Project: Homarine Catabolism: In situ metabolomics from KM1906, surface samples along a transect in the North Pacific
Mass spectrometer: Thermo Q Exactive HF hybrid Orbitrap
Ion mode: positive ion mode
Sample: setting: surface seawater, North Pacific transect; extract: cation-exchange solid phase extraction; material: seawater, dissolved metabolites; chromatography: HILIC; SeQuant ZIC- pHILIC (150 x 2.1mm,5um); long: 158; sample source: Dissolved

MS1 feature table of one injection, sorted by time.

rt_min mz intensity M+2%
1.99 85.065 6.7e4 -
1.99 375.205 5.7e4 -
1.99 150.085 3.4e4 -
1.99 131.086 2.8e4 -
2.01 140.107 8.3e4 -
2.01 220.155 5.2e4 -
2.01 248.128 4.8e4 -
2.01 165.048 4.5e4 -
2.01 222.149 4.2e4 -
2.01 276.217 4.1e4 -
2.01 237.131 3.1e4 -
2.02 161.117 7.3e4 -
2.02 343.296 6.1e4 -
2.02 214.180 5.3e4 -
2.02 255.076 2.6e4 -
2.02 318.028 2.5e4 -
2.02 376.210 2.5e4 -
2.02 252.160 2.3e4 -
2.02 240.232 1.7e4 -
2.04 296.141 5.9e4 -
2.04 171.092 3.8e4 -
2.04 174.092 2.7e4 -
2.04 112.051 2.0e4 -
2.04 69.045 1.9e4 -
2.05 138.085 4.1e4 -
2.05 130.065 2.3e4 -
2.05 204.102 1.7e4 -
2.07 177.102 3.2e4 -
2.07 145.076 3.1e4 -
2.08 169.134 4.7e4 -
2.08 359.209 2.8e4 -
2.08 257.222 2.4e4 -
2.08 197.092 2.3e4 -
2.10 286.012 8.5e4 -
2.10 513.134 8.4e4 -
2.10 490.058 7.3e4 -
2.10 127.039 7.0e4 -
2.10 222.113 5.7e4 -
2.10 181.134 4.8e4 -
2.10 453.344 4.8e4 -
